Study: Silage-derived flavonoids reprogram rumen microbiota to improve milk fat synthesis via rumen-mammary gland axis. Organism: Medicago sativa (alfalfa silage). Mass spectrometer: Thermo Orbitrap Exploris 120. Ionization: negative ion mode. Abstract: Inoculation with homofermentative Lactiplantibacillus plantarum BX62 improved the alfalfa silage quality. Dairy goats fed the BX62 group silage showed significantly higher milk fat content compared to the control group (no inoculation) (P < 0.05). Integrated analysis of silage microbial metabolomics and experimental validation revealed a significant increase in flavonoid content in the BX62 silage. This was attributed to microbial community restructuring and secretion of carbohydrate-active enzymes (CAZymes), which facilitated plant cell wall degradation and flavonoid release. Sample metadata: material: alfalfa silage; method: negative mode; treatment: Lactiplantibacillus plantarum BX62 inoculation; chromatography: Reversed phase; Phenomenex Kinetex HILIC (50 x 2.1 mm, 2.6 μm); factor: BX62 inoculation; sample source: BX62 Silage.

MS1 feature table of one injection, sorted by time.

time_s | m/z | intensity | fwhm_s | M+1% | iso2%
308 | 823.4086 | 1.1e6 | 6 | 56 | -
308 | 534.9185 | 1.0e6 | 11 | - | -
308 | 567.4607 | 2.4e6 | 3 | 39 | -
308 | 114.2805 | 2.1e6 | 2 | - | -
308 | 564.2668 | 1.3e6 | 3 | 49 | -
309 | 831.4898 | 7.0e6 | 5 | 43 | 18
309 | 747.5134 | 6.6e6 | 5 | - | -
309 | 605.2746 | 3.7e6 | 3 | 37 | -
309 | 671.3445 | 3.1e6 | 10 | 39 | -
309 | 894.2018 | 3.1e6 | 5 | 81 | 71
309 | 316.2397 | 3.0e6 | 3 | 20 | 34
309 | 821.5322 | 2.6e6 | 6 | 30 | -
309 | 371.3148 | 2.2e6 | 16 | - | -
309 | 1129.5373 | 2.1e6 | 3 | 51 | -
309 | 76.1652 | 2.0e6 | 10 | - | -
309 | 631.3494 | 1.5e6 | 14 | - | -
309 | 609.4702 | 1.4e6 | 7 | 44 | -
309 | 774.4301 | 1.2e6 | 2 | 47 | -
309 | 476.2503 | 1.1e6 | 2 | 61 | -
309 | 114.1676 | 1.1e6 | 4 | - | -
309 | 463.2969 | 1.0e6 | 2 | - | -
309 | 714.4082 | 1.0e6 | 2 | - | -
309 | 134.8940 | 5.5e6 | 3 | - | -
309 | 491.2555 | 5.4e6 | 2 | 58 | -
309 | 114.1691 | 4.5e6 | 3 | - | -
309 | 334.2372 | 3.9e6 | 4 | 22 | -
309 | 389.2891 | 3.4e6 | 2 | - | -
309 | 758.4353 | 2.7e6 | 2 | 49 | -
309 | 81.7114 | 2.2e6 | 2 | - | -
309 | 90.6117 | 2.1e6 | 5 | - | -
309 | 429.1932 | 2.1e6 | 2 | 27 | -
309 | 579.2818 | 1.8e6 | 6 | 33 | -
309 | 136.8910 | 1.7e6 | 3 | - | -
309 | 200.8579 | 1.7e6 | 3 | - | -
309 | 507.3668 | 1.6e6 | 5 | 34 | -
309 | 983.5155 | 1.6e6 | 3 | 66 | -
309 | 841.5093 | 1.4e6 | 6 | - | -
309 | 337.1640 | 1.3e6 | 6 | - | -
309 | 591.4609 | 1.2e6 | 5 | - | -
310 | 529.2301 | 7.5e6 | 10 | 25 | 7
310 | 81.6000 | 4.8e6 | 3 | - | -
310 | 698.4111 | 2.0e6 | 3 | 48 | -
310 | 1075.7072 | 1.2e6 | 2 | 84 | -
310 | 81.8219 | 1.1e6 | 2 | - | -
310 | 1010.5877 | 1.1e6 | 3 | 77 | -
310 | 221.0809 | 9.6e5 | 8 | - | -
310 | 412.2600 | 5.4e6 | 4 | 25 | 31
310 | 858.3967 | 2.0e6 | 3 | 59 | 22
310 | 439.2796 | 2.0e6 | 3 | 32 | -
310 | 365.2808 | 2.1e6 | 3 | - | -
310 | 609.5069 | 1.5e6 | 2 | - | -
311 | 391.2597 | 3.7e6 | 6 | 22 | 28
311 | 570.8764 | 1.2e6 | 11 | - | -
311 | 620.4630 | 1.2e6 | 5 | 43 | -
311 | 846.5455 | 1.0e6 | 6 | - | -
311 | 533.4554 | 9.5e5 | 3 | - | -
311 | 406.2576 | 2.3e6 | 5 | 24 | -
311 | 767.5913 | 2.2e6 | 2 | 46 | -
311 | 978.6531 | 2.1e6 | 2 | 65 | -
311 | 635.5229 | 1.4e6 | 2 | - | -
311 | 267.0898 | 1.1e6 | 6 | - | -
311 | 557.4558 | 1.0e6 | 3 | 51 | -
312 | 719.4837 | 7.1e6 | 5 | 47 | -
312 | 379.1562 | 5.6e6 | 3 | 28 | -
312 | 781.6064 | 5.3e6 | 2 | 46 | 15
312 | 794.5134 | 3.4e6 | 5 | 33 | 14
312 | 473.3098 | 3.4e6 | 3 | 24 | -
312 | 1076.7841 | 2.9e6 | 2 | 53 | 30
312 | 748.5173 | 2.9e6 | 5 | 36 | -
312 | 476.2761 | 2.9e6 | 6 | 29 | -
312 | 301.0340 | 2.4e6 | 6 | 14 | -
312 | 493.3877 | 1.8e6 | 3 | 36 | -
312 | 691.4317 | 1.3e6 | 7 | 61 | -
312 | 313.1628 | 1.3e6 | 6 | - | -
312 | 586.8886 | 1.2e6 | 5 | - | -
312 | 584.8921 | 1.2e6 | 9 | - | -
312 | 686.5313 | 9.7e5 | 2 | - | -
312 | 378.2631 | 7.6e6 | 4 | 23 | -
312 | 445.2211 | 6.1e6 | 10 | 28 | -
312 | 446.3254 | 5.1e6 | 3 | 32 | -
312 | 544.2855 | 3.7e6 | 9 | - | -
312 | 702.4742 | 2.4e6 | 3 | 50 | 20
312 | 845.5423 | 2.0e6 | 5 | - | -
312 | 353.1985 | 1.2e6 | 9 | - | -
312 | 572.8738 | 1.2e6 | 10 | - | -
312 | 529.3650 | 1.1e6 | 3 | - | -
312 | 536.9155 | 1.1e6 | 12 | - | -
312 | 813.4917 | 4.8e6 | 3 | 62 | -
312 | 421.2245 | 2.5e6 | 8 | 30 | -
312 | 490.2248 | 2.4e6 | 3 | 45 | -
312 | 569.2299 | 2.0e6 | 3 | 37 | 28
312 | 550.9312 | 1.2e6 | 9 | - | -
312 | 284.2212 | 1.2e6 | 4 | - | -
312 | 723.3032 | 9.9e5 | 10 | 37 | -
313 | 369.2990 | 5.1e6 | 2 | 24 | -
313 | 301.1196 | 1.9e6 | 7 | 20 | -
313 | 331.2027 | 1.7e6 | 4 | - | -
313 | 1067.5135 | 1.6e6 | 2 | 72 | -
313 | 533.2530 | 1.9e6 | 4 | 44 | -
313 | 363.2652 | 1.3e6 | 3 | - | -
